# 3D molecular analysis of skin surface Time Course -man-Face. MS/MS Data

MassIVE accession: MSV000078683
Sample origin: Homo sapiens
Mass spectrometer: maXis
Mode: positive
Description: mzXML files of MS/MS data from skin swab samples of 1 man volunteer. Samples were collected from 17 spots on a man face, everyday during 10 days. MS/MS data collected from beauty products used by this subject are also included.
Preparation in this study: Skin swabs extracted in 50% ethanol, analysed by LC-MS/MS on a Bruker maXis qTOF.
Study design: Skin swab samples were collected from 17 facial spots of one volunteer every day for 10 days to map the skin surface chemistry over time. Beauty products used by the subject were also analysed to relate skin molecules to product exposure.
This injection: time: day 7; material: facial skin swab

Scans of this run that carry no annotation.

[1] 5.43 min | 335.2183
1. 95.060|19
2. 126.074|17
3. 166.057|9
4. 181.081|11
5. 202.869|17
6. 221.109|13
7. 231.108|11
8. 233.118|14
9. 243.832|16
10. 259.250|15
11. 274.109|13
12. 277.182|11
13. 287.762|17
14. 289.175|8
15. 332.942|13
16. 333.230|13
17. 335.218|100

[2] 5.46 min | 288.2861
1. 82.908|17
2. 107.966|17
3. 178.112|18
4. 205.759|11
5. 218.757|18
6. 226.250|12
7. 229.082|13
8. 245.086|6
9. 250.223|17
10. 252.267|14
11. 268.262|17
12. 268.796|13
13. 270.278|76
14. 270.846|4
15. 271.000|6
16. 271.283|19
17. 272.303|13
18. 286.281|17
19. 288.287|100

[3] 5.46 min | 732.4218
1. 164.075|23
2. 199.169|25
3. 219.078|25
4. 228.224|24
5. 230.053|32
6. 316.336|25
7. 330.900|34
8. 332.894|25
9. 334.869|19
10. 344.893|23
11. 348.306|29
12. 351.299|19
13. 388.231|19
14. 392.825|34
15. 407.202|19
16. 433.693|18
17. 437.186|27
18. 449.464|20
19. 453.173|19
20. 642.085|20
21. 656.845|27
22. 666.367|66
23. 666.690|20
24. 683.981|21
25. 688.188|21
26. 688.898|36
27. 718.590|22
28. 721.950|25
29. 729.413|28
30. 729.930|30
31. 730.407|19
32. 730.443|23
33. 730.720|25
34. 732.415|100

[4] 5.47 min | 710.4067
1. 105.082|22
2. 262.907|14
3. 271.138|14
4. 294.267|13
5. 295.162|14
6. 339.038|16
7. 344.853|12
8. 362.867|11
9. 365.134|13
10. 365.229|12
11. 371.294|22
12. 388.243|19
13. 398.228|16
14. 437.202|10
15. 439.015|12
16. 441.040|9
17. 470.797|10
18. 485.191|11
19. 523.189|12
20. 525.043|13
21. 574.178|15
22. 591.354|24
23. 606.914|19
24. 629.289|13
25. 634.773|18
26. 640.855|10
27. 644.376|14
28. 644.882|10
29. 665.812|11
30. 686.388|17
31. 691.382|10
32. 710.412|100

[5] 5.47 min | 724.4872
1. 114.911|37
2. 143.917|64
3. 166.933|33
4. 199.175|36
5. 229.112|40
6. 269.933|39
7. 291.168|32
8. 307.880|43
9. 308.194|35
10. 317.179|43
11. 352.893|40
12. 366.299|38
13. 380.229|39
14. 401.232|48
15. 437.193|57
16. 437.249|40
17. 438.192|36
18. 495.823|32
19. 511.221|40
20. 531.502|47
21. 541.779|35
22. 548.312|37
23. 626.845|54
24. 628.760|40
25. 658.355|36
26. 659.515|34
27. 688.360|34
28. 688.407|55
29. 688.893|50
30. 689.389|41
31. 699.385|57
32. 706.394|55
33. 721.421|58
34. 721.571|36
35. 722.442|41
36. 724.486|100

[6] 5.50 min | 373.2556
1. 165.020|53
2. 211.132|57
3. 219.821|34
4. 267.265|37
5. 268.261|34
6. 277.195|61
7. 286.180|63
8. 298.155|46
9. 305.210|43
10. 308.299|51
11. 314.219|60
12. 341.276|74
13. 370.271|21
14. 370.332|57
15. 371.098|24
16. 371.255|50
17. 371.287|100
18. 371.720|40

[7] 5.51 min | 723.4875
1. 132.987|14
2. 215.914|14
3. 219.847|17
4. 265.167|13
5. 282.047|14
6. 287.174|24
7. 289.154|18
8. 313.158|14
9. 338.016|15
10. 367.309|12
11. 377.243|16
12. 410.833|22
13. 427.231|11
14. 435.000|17
15. 437.190|13
16. 466.703|10
17. 516.138|11
18. 536.460|11
19. 626.321|10
20. 661.432|9
21. 665.375|13
22. 670.024|18
23. 677.349|11
24. 681.915|10
25. 687.676|17
26. 688.388|20
27. 689.441|11
28. 700.385|16
29. 703.328|10
30. 707.604|18
31. 719.882|16
32. 720.368|10
33. 720.416|25
34. 721.912|22
35. 723.485|100

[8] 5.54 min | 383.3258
1. 163.098|8
2. 234.909|78
3. 261.116|58
4. 272.155|47
5. 282.275|40
6. 283.289|42
7. 295.190|61
8. 297.908|49
9. 306.241|15
10. 313.123|35
11. 321.361|68
12. 322.282|47
13. 325.262|44
14. 326.678|76
15. 343.125|44
16. 344.110|19
17. 365.180|32
18. 368.283|35
19. 369.265|68
20. 381.154|44
21. 381.258|49
22. 381.323|58
23. 383.329|100

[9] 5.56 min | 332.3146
1. 79.044|8
2. 83.870|11
3. 95.049|12
4. 148.944|11
5. 149.056|8
6. 153.060|10
7. 238.197|8
8. 255.264|4
9. 268.259|6
10. 269.267|9
11. 284.289|13
12. 291.754|17
13. 295.847|13
14. 296.296|25
15. 297.198|5
16. 297.292|12
17. 297.324|12
18. 297.943|6
19. 298.297|12
20. 314.306|25
21. 315.310|8
22. 315.339|12
23. 316.312|7
24. 330.321|8
25. 332.316|100

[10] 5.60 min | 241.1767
1. 93.076|7
2. 123.078|8
3. 126.097|9
4. 132.939|8
5. 135.049|10
6. 140.172|7
7. 161.905|5
8. 165.127|6
9. 181.051|6
10. 195.037|7
11. 203.110|18
12. 203.175|10
13. 207.180|10
14. 221.187|9
15. 222.081|7
16. 233.872|5
17. 241.179|100

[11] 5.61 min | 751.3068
1. 167.947|18
2. 181.092|21
3. 213.089|23
4. 277.105|21
5. 303.110|33
6. 311.122|23
7. 313.137|33
8. 337.106|100
9. 340.226|29
10. 368.997|16
11. 369.306|14
12. 375.228|25
13. 396.098|15
14. 425.903|23
15. 435.257|32
16. 437.190|94
17. 437.278|12
18. 438.197|49
19. 438.736|18
20. 439.098|13
21. 439.198|38
22. 443.304|28
23. 481.720|17
24. 487.218|16
25. 549.021|17
26. 575.380|19
27. 599.264|27
28. 600.268|29
29. 632.273|30
30. 653.223|24
31. 665.016|19
32. 670.426|21
33. 679.407|15
34. 684.246|16
35. 747.358|21
36. 747.918|20

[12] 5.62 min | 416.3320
1. 85.028|23
2. 103.037|15
3. 119.088|27
4. 120.091|18
5. 201.129|20
6. 201.869|16
7. 229.178|22
8. 237.211|15
9. 238.055|13
10. 305.210|14
11. 310.866|10
12. 313.214|10
13. 317.392|9
14. 320.188|16
15. 322.658|10
16. 329.067|10
17. 345.100|8
18. 373.111|8
19. 383.730|17
20. 391.107|18
21. 398.339|14
22. 414.302|25
23. 416.338|100

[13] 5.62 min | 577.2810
1. 122.053|15
2. 182.928|14
3. 243.947|16
4. 248.773|18
5. 264.160|15
6. 279.323|15
7. 282.195|27
8. 285.165|10
9. 290.181|17
10. 293.199|18
11. 304.189|21
12. 311.127|100
13. 311.183|24
14. 312.129|56
15. 313.126|17
16. 314.004|12
17. 314.346|13
18. 315.013|12
19. 317.257|25
20. 323.291|12
21. 329.151|29
22. 331.255|15
23. 335.233|17
24. 337.102|21
25. 361.231|15
26. 375.274|21
27. 377.216|15
28. 497.375|15
29. 509.077|16
30. 514.042|21
31. 573.968|19
32. 575.315|14

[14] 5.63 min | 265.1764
1. 85.903|15
2. 166.026|10
3. 173.130|42
4. 222.188|40
5. 227.191|56
6. 243.065|47
7. 247.212|47
8. 251.793|69
9. 263.116|47
10. 263.146|49
11. 263.200|51
12. 265.176|100

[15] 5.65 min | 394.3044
1. 93.041|21
2. 110.071|28
3. 141.885|24
4. 156.076|24
5. 158.926|27
6. 181.009|28
7. 208.116|20
8. 225.108|21
9. 248.181|20
10. 277.172|20
11. 281.136|15
12. 283.792|17
13. 291.182|16
14. 311.124|17
15. 330.184|13
16. 334.143|14
17. 335.223|15
18. 337.219|18
19. 345.382|7
20. 347.950|19
21. 348.299|23
22. 350.319|13
23. 350.982|9
24. 351.187|13
25. 356.132|14
26. 376.299|28
27. 376.691|19
28. 377.263|13
29. 380.335|25
30. 381.261|21
31. 381.698|24
32. 392.332|19
33. 392.368|14
34. 394.303|100

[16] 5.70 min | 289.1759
1. 171.117|75
2. 191.115|100
3. 211.089|60
4. 220.933|100
5. 230.899|58
6. 247.175|63
7. 247.216|81
8. 269.267|67
9. 270.211|74
10. 287.151|63
11. 287.198|91

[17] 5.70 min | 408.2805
1. 107.089|91
2. 120.996|67
3. 138.024|69
4. 167.979|9
5. 224.908|59
6. 281.109|59
7. 302.179|44
8. 317.151|100
9. 326.300|48
10. 331.733|30
11. 333.988|33
12. 339.225|55
13. 341.231|48
14. 342.240|73
15. 343.110|50
16. 348.258|84
17. 365.381|48
18. 369.123|50
19. 369.154|72
20. 381.410|22
21. 383.848|81
22. 406.215|56
23. 406.247|58
24. 406.313|55
25. 406.681|30

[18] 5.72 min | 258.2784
1. 79.091|8
2. 202.135|16
3. 213.145|11
4. 214.142|14
5. 236.942|16
6. 256.301|30
7. 258.279|100

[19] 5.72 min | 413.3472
1. 116.066|10
2. 120.087|20
3. 150.134|13
4. 175.089|18
5. 206.894|7
6. 255.292|18
7. 257.219|18
8. 275.188|10
9. 279.177|9
10. 299.194|13
11. 302.300|11
12. 343.122|16
13. 344.133|11
14. 345.248|14
15. 355.261|11
16. 357.067|12
17. 371.111|18
18. 371.222|8
19. 385.827|7
20. 405.422|11
21. 410.076|6
22. 410.346|11
23. 411.320|12
24. 411.411|11
25. 413.348|100

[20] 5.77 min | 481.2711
1. 136.920|14
2. 199.168|13
3. 202.096|11
4. 223.127|12
5. 246.087|15
6. 258.952|2
7. 278.888|9
8. 311.150|15
9. 311.270|9
10. 314.180|9
11. 343.129|11
12. 343.184|7
13. 354.874|8
14. 368.886|9
15. 383.263|13
16. 395.433|10
17. 396.154|8
18. 411.144|8
19. 415.234|13
20. 435.237|4
21. 436.833|10
22. 437.232|15
23. 438.182|12
24. 441.170|12
25. 441.207|8
26. 449.292|4
27. 470.266|12
28. 470.775|13
29. 478.280|11
30. 478.337|5
31. 479.260|15
32. 479.295|11
33. 481.267|100

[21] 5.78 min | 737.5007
1. 220.143|8
2. 226.952|19
3. 231.947|7
4. 245.008|7
5. 327.337|13
6. 353.230|8
7. 362.921|9
8. 427.285|10
9. 428.207|7
10. 466.944|9
11. 479.191|8
12. 509.082|11
13. 560.073|9
14. 579.058|8
15. 619.363|10
16. 635.822|8
17. 651.023|10
18. 662.438|11
19. 668.553|12
20. 670.979|7
21. 673.450|7
22. 687.406|10
23. 688.982|9
24. 695.717|9
25. 696.389|10
26. 702.415|10
27. 711.869|8
28. 711.991|13
29. 714.377|8
30. 718.911|11
31. 723.685|9
32. 726.139|8
33. 733.694|7
34. 735.420|9
35. 737.499|100

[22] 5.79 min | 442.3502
1. 160.183|2
2. 200.937|8
3. 216.192|5
4. 264.093|4
5. 264.941|9
6. 270.287|13
7. 298.324|6
8. 333.236|6
9. 365.260|7
10. 377.159|5
11. 384.265|8
12. 402.853|6
13. 406.653|5
14. 408.855|4
15. 423.357|6
16. 426.200|6
17. 426.372|10
18. 439.253|10
19. 440.243|7
20. 440.767|9
21. 442.349|100

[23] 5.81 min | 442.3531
1. 98.131|4
2. 136.915|28
3. 154.095|27
4. 162.103|28
5. 173.128|24
6. 217.079|25
7. 243.798|25
8. 290.927|24
9. 308.229|21
10. 310.333|26
11. 335.886|18
12. 349.083|29
13. 351.161|21
14. 360.143|24
15. 361.122|21
16. 375.128|27
17. 381.216|20
18. 401.220|26
19. 423.332|59
20. 439.259|47
21. 439.756|31
22. 440.259|30
23. 440.781|36
24. 442.355|100

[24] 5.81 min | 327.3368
1. 240.126|13
2. 262.168|22
3. 267.145|14
4. 268.271|15
5. 271.204|17
6. 281.870|24
7. 289.202|13
8. 308.302|15
9. 310.306|16
10. 313.285|21
11. 325.146|22
12. 327.337|100

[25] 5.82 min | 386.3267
1. 137.092|8
2. 193.104|15
3. 193.124|9
4. 200.168|20
5. 249.244|22
6. 269.250|15
7. 317.200|13
8. 317.785|17
9. 322.309|14
10. 323.305|13
11. 327.315|10
12. 328.273|11
13. 339.184|12
14. 364.138|7
15. 369.219|7
16. 375.957|13
17. 380.008|6
18. 384.316|11
19. 386.323|100

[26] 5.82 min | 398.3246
1. 93.053|15
2. 135.110|7
3. 143.903|8
4. 185.167|13
5. 239.026|16
6. 258.210|13
7. 271.213|17
8. 272.211|11
9. 277.129|12
10. 306.279|7
11. 312.155|15
12. 315.232|14
13. 322.204|9
14. 326.858|22
15. 339.245|25
16. 354.855|6
17. 355.140|14
18. 357.145|13
19. 358.144|10
20. 365.690|14
21. 368.890|17
22. 371.214|9
23. 379.318|12
24. 380.354|12
25. 382.289|11
26. 384.792|15
27. 386.066|15
28. 395.283|11
29. 395.722|19
30. 396.236|15
31. 396.292|4
32. 398.325|100

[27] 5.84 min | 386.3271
1. 104.067|72
2. 155.199|43
3. 175.216|33
4. 198.849|61
5. 207.218|85
6. 239.087|39
7. 250.137|26
8. 251.193|41
9. 252.216|39
10. 261.167|61
11. 269.253|72
12. 277.195|96
13. 306.798|93
14. 316.201|83
15. 317.203|93
16. 319.003|100
17. 322.311|69
18. 323.292|94
19. 325.150|72
20. 327.247|80
21. 347.389|54
22. 357.183|50
23. 361.250|72
24. 367.335|70
25. 384.304|65

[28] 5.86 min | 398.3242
1. 99.076|7
2. 107.087|6
3. 131.153|5
4. 136.083|4
5. 160.087|5
6. 173.133|5
7. 199.074|5
8. 219.025|7
9. 223.120|4
10. 231.177|4
11. 239.131|4
12. 241.117|5
13. 271.199|6
14. 281.249|6
15. 308.058|5
16. 310.887|6
17. 331.229|7
18. 332.266|5
19. 333.163|6
20. 335.248|8
21. 337.102|4
22. 339.251|10
23. 340.266|5
24. 341.177|4
25. 341.247|4
26. 352.314|4
27. 353.211|5
28. 354.956|4
29. 357.147|9
30. 357.229|4
31. 359.131|5
32. 359.172|6
33. 379.903|5
34. 395.223|5
35. 396.264|6
36. 398.327|100

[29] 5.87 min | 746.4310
1. 226.870|12
2. 227.201|14
3. 228.203|10
4. 239.155|11
5. 246.118|9
6. 276.046|11
7. 283.178|9
8. 333.207|11
9. 382.192|8
10. 414.808|14
11. 414.999|11
12. 429.154|9
13. 475.190|12
14. 521.246|9
15. 523.220|8
16. 540.909|8
17. 612.388|8
18. 652.729|12
19. 665.447|9
20. 680.403|9
21. 680.902|21
22. 689.436|9
23. 699.069|11
24. 699.391|11
25. 702.420|9
26. 721.875|8
27. 730.828|14
28. 735.444|14
29. 742.490|8
30. 743.375|11
31. 743.961|15
32. 744.436|27
33. 746.435|100

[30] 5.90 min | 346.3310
1. 106.045|8
2. 140.957|5
3. 156.952|5
4. 160.183|6
5. 189.167|5
6. 193.899|6
7. 208.949|2
8. 223.847|6
9. 232.171|4
10. 237.852|6
11. 243.963|5
12. 250.837|7
13. 289.156|10
14. 304.304|5
15. 305.221|2
16. 309.306|5
17. 310.307|18
18. 311.298|5
19. 311.322|6
20. 312.229|7
21. 313.197|5
22. 318.059|7
23. 320.926|6
24. 328.319|22
25. 329.307|8
26. 329.360|2
27. 337.336|1
28. 344.247|6
29. 344.295|4
30. 344.347|5
31. 344.694|9
32. 346.332|100

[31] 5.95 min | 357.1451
1. 108.042|4
2. 127.145|3
3. 190.972|7
4. 219.152|4
5. 243.133|6
6. 244.270|4
7. 254.253|8
8. 277.175|8
9. 289.153|8
10. 290.177|10
11. 292.215|7
12. 295.980|6
13. 296.247|7
14. 296.300|9
15. 297.197|4
16. 297.279|6
17. 301.871|8
18. 313.190|9
19. 314.185|13
20. 324.175|8
21. 330.364|9
22. 333.178|12
23. 340.241|8
24. 351.690|8
25. 354.353|4
26. 355.154|55
27. 355.250|9
28. 355.279|6
29. 357.147|100

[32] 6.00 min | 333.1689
1. 179.985|8
2. 185.134|9
3. 188.193|9
4. 199.974|6
5. 222.123|14
6. 236.210|13
7. 239.229|13
8. 253.211|100
9. 253.859|6
10. 254.217|37
11. 266.868|3
12. 271.873|10
13. 277.106|12
14. 290.151|10
15. 291.155|7
16. 295.060|8
17. 313.158|13
18. 318.261|16
19. 331.116|15
20. 331.331|13

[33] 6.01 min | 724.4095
1. 95.081|11
2. 227.200|10
3. 258.907|7
4. 265.161|8
5. 266.160|7
6. 280.165|7
7. 316.311|10
8. 355.146|8
9. 356.154|8
10. 357.146|8
11. 359.678|9
12. 417.187|7
13. 419.165|10
14. 437.220|7
15. 460.344|10
16. 481.253|9
17. 508.296|8
18. 529.124|8
19. 562.251|11
20. 592.090|9
21. 599.630|10
22. 628.336|9
23. 658.376|9
24. 658.897|7
25. 660.298|9
26. 665.612|7
27. 684.335|7
28. 684.949|8
29. 700.044|10
30. 700.339|8
31. 707.436|9
32. 713.435|9
33. 713.909|9
34. 721.297|10
35. 722.898|16
36. 724.416|100

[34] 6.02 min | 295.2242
1. 109.060|18
2. 196.170|21
3. 198.000|26
4. 237.226|25
5. 255.237|26
6. 273.328|29
7. 275.204|19
8. 277.948|7
9. 293.208|96
10. 295.225|100

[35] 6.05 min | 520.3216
1. 104.937|9
2. 184.071|10
3. 273.220|6
4. 311.185|5
5. 318.325|7
6. 336.225|16
7. 391.244|14
8. 396.304|13
9. 407.158|9
10. 418.941|21
11. 437.348|11
12. 439.753|19
13. 439.782|28
14. 477.040|10
15. 480.969|22
16. 488.326|16
17. 488.836|18
18. 495.300|24
19. 500.723|11
20. 501.190|19
21. 501.471|6
22. 514.295|14
23. 517.234|20
24. 517.844|4
25. 518.084|8
26. 518.321|19
27. 518.601|18
28. 520.320|100

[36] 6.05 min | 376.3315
1. 78.974|37
2. 104.070|29
3. 189.073|37
4. 253.203|22
5. 261.073|33
6. 308.886|30
7. 311.125|40
8. 313.038|39
9. 316.180|45
10. 320.291|20
11. 331.215|24
12. 333.283|34
13. 344.723|46
14. 356.333|29
15. 374.172|30
16. 374.327|24
17. 374.777|24
18. 376.331|100

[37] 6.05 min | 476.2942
1. 213.156|26
2. 240.972|20
3. 241.036|28
4. 244.118|23
5. 251.086|17
6. 269.208|35
7. 305.040|11
8. 307.206|24
9. 320.170|30
10. 360.086|34
11. 368.244|20
12. 393.322|19
13. 394.132|13
14. 405.142|34
15. 405.178|26
16. 407.186|13
17. 410.161|25
18. 411.249|24
19. 413.006|31
20. 419.165|23
21. 422.333|14
22. 443.254|26
23. 451.145|25
24. 459.175|9
25. 470.848|13
26. 472.080|12
27. 474.320|30
28. 476.294|100

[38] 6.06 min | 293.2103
1. 147.079|35
2. 161.131|33
3. 170.176|16
4. 179.107|27
5. 197.085|44
6. 219.116|29
7. 250.191|33
8. 253.812|23
9. 277.220|32
10. 290.930|14
11. 291.195|25
12. 291.204|23
13. 291.214|38
14. 293.209|100

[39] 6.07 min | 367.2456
1. 95.062|22
2. 98.874|27
3. 170.854|28
4. 193.184|32
5. 201.833|19
6. 215.008|15
7. 225.150|34
8. 245.064|29
9. 258.024|30
10. 269.224|39
11. 273.253|26
12. 285.225|10
13. 322.314|37
14. 325.003|33
15. 325.122|19
16. 326.937|21
17. 327.187|32
18. 327.198|22
19. 336.313|25
20. 341.049|28
21. 343.401|25
22. 345.200|18
23. 348.432|14
24. 349.261|27
25. 350.337|24
26. 351.134|26
27. 362.674|28
28. 365.088|25
29. 365.137|31
30. 365.187|25
31. 365.230|86
32. 367.245|100

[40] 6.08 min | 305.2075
1. 189.131|34
2. 203.158|32
3. 219.188|34
4. 223.174|23
5. 233.082|8
6. 237.122|39
7. 240.114|38
8. 247.169|19
9. 277.202|34
10. 303.197|21
11. 305.211|100
